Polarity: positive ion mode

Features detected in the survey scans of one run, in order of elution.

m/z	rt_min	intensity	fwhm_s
536.960	2.54	7.7e1	8
538.967	2.54	4.6e1	5
383.840	2.54	4.6e1	8
177.055	2.54	4.4e1	4
382.839	2.54	4.0e1	4
386.842	2.54	3.6e1	3
432.852	2.54	3.1e1	4
236.944	2.54	2.8e1	4
300.859	2.55	2.7e1	4
297.080	2.55	5.5e1	36
385.840	2.55	3.0e1	6
271.874	2.55	2.6e1	7
163.979	2.55	2.5e1	3
271.879	2.57	3.5e1	6
384.109	2.58	9.2e1	3
169.046	2.58	4.2e1	4
381.839	2.59	3.4e1	4
178.088	2.60	7.9e1	3
267.894	2.60	2.3e1	4
100.960	2.61	3.4e1	13
178.990	2.63	4.6e1	41
386.834	2.63	3.3e1	5
378.833	2.63	2.8e1	3
313.897	2.63	2.3e1	4
133.974	2.65	5.2e1	18
384.837	2.65	4.6e1	15
211.019	2.65	2.9e1	2
126.966	2.65	2.8e1	24
307.965	2.66	3.8e1	3
193.011	2.66	3.1e1	4
381.833	2.66	3.0e1	4
149.026	2.66	2.7e1	5
348.990	2.66	2.3e1	4
433.121	2.66	6.7e1	3
142.990	2.66	5.4e1	25
300.856	2.66	2.3e1	4
147.932	2.67	5.1e1	10
195.028	2.67	2.8e1	4
179.029	2.68	4.2e1	5
177.051	2.68	3.1e1	2
383.833	2.69	4.9e1	9
155.967	2.70	2.4e1	19
185.983	2.71	2.6e1	9
471.098	2.71	6.4e1	4
380.839	2.71	4.6e1	16
158.082	2.71	2.5e1	6
378.835	2.71	2.4e1	8
223.061	2.73	2.5e1	5
133.975	2.74	5.4e1	20
141.988	2.74	2.6e1	6
116.970	2.74	2.3e1	7
379.832	2.74	2.3e1	5
267.890	2.76	2.3e1	5
384.841	2.77	4.9e1	4
386.839	2.77	3.6e1	13
135.967	2.77	2.5e1	12
126.966	2.77	2.8e1	3
100.960	2.77	2.5e1	4
114.961	2.78	6.0e1	7
238.091	2.78	6.0e1	5
296.007	2.78	4.8e1	4
456.055	2.78	2.9e1	4
220.078	2.79	7.4e1	4
400.142	2.79	5.4e1	3
534.015	2.79	4.1e1	3
417.022	2.79	3.5e1	3
220.081	2.80	7.3e1	4
188.106	2.80	5.5e1	4
371.023	2.80	4.2e1	3
453.052	2.80	3.6e1	4
249.996	2.80	3.0e1	3
385.841	2.80	2.8e1	4
149.022	2.83	3.6e1	11
116.966	2.84	3.2e1	4
379.840	2.84	2.4e1	5
300.856	2.85	2.3e1	2
137.963	2.86	5.9e1	44
380.834	2.86	5.0e1	12
384.832	2.86	4.0e1	7
144.963	2.86	2.3e1	10
147.937	2.87	5.8e1	11
112.957	2.87	2.7e1	19
100.958	2.87	2.5e1	4
147.933	2.89	6.3e1	7
285.988	2.91	5.8e1	5
157.971	2.91	4.4e1	4
284.990	2.92	6.2e1	3
248.968	2.92	4.9e1	4
159.967	2.92	3.2e1	6
137.966	2.93	5.2e1	4
126.965	2.93	2.6e1	5
381.834	2.95	2.7e1	5
388.842	2.95	2.5e1	5
385.839	2.96	2.8e1	4
384.837	2.97	3.5e1	3
147.937	2.98	7.1e1	6
297.078	2.98	4.7e1	10
108.962	2.98	2.6e1	38
382.839	2.99	4.5e1	12
383.839	2.99	4.0e1	6
177.054	2.99	3.3e1	5
177.052	3.00	4.5e1	17
380.842	3.00	4.1e1	7
488.112	3.00	2.9e1	2
126.967	3.00	2.8e1	11
182.961	3.02	6.7e1	33
185.986	3.02	2.7e1	6
160.079	3.02	2.6e1	4
178.988	3.03	4.3e1	7
479.969	3.04	9.1e1	5
379.838	3.04	2.6e1	5
298.851	3.04	2.6e1	5
493.967	3.05	7.0e1	3
342.096	3.05	3.2e1	4
395.012	3.05	2.6e1	4
281.046	3.06	2.6e1	10
495.970	3.07	3.2e1	5
237.024	3.08	2.9e1	2
147.931	3.09	5.2e1	9
112.015	3.09	3.2e1	10
211.548	3.09	2.3e1	3
130.966	3.11	5.6e1	50
142.988	3.11	4.6e1	6
388.996	3.13	1.0e2	3
425.044	3.13	9.9e1	4
384.017	3.13	9.3e1	4
339.984	3.13	7.7e1	4
382.013	3.13	6.0e1	3
629.063	3.13	5.1e1	2
149.024	3.13	3.4e1	18
139.987	3.14	9.4e1	88
427.042	3.14	5.7e1	4
626.054	3.14	4.6e1	2
146.062	3.14	4.1e1	6
192.063	3.15	5.7e1	3
191.030	3.15	9.2e1	4
383.834	3.15	3.9e1	13
445.025	3.16	6.9e1	3
140.047	3.16	4.6e1	3
305.986	3.16	2.5e1	4
237.994	3.16	2.4e1	3
383.843	3.19	3.8e1	4
135.970	3.19	2.4e1	23
297.080	3.20	4.2e1	6
163.074	3.20	9.7e1	3
131.049	3.20	9.6e1	3
380.837	3.20	4.8e1	5
133.975	3.20	4.7e1	16
116.956	3.20	3.5e1	7
377.839	3.20	2.9e1	4
180.076	3.20	2.9e1	3
137.964	3.21	6.7e1	18
114.960	3.21	5.9e1	21
280.022	3.21	5.8e1	3
178.988	3.21	4.2e1	9
142.990	3.21	4.0e1	5
277.166	3.21	2.9e1	3
297.077	3.22	4.3e1	6
182.960	3.23	5.6e1	6
385.839	3.23	2.8e1	5
119.957	3.24	3.3e1	26
108.960	3.24	2.4e1	3
383.836	3.25	4.4e1	11
384.836	3.26	3.7e1	12
386.833	3.26	3.0e1	6
382.835	3.27	4.5e1	8
126.966	3.27	2.5e1	13
385.037	3.28	7.2e1	3
142.986	3.28	4.8e1	7
102.092	3.28	2.6e1	5
133.973	3.29	4.5e1	7
310.021	3.32	9.2e1	2
218.119	3.32	7.0e1	4
712.083	3.32	3.6e1	3
589.036	3.32	3.5e1	4
556.019	3.32	2.6e1	3
254.103	3.33	8.7e1	3
546.014	3.33	7.0e1	5
379.983	3.33	4.4e1	3
350.085	3.33	3.9e1	3
387.977	3.33	2.8e1	4
423.026	3.33	2.6e1	5
145.047	3.33	2.6e1	5
425.025	3.34	5.2e1	5
352.082	3.34	4.5e1	3
351.094	3.34	3.6e1	4
186.955	3.35	6.3e1	3
304.004	3.35	4.8e1	5
189.048	3.35	3.7e1	3
112.013	3.35	3.0e1	6
235.979	3.37	4.6e1	3
499.129	3.37	3.4e1	3
149.022	3.38	3.6e1	5
159.963	3.38	2.4e1	9
128.953	3.39	5.1e1	4
385.839	3.40	2.7e1	9
297.075	3.41	4.6e1	3
249.082	3.42	9.0e1	3
140.991	3.43	1.0e2	9
116.961	3.43	3.6e1	5
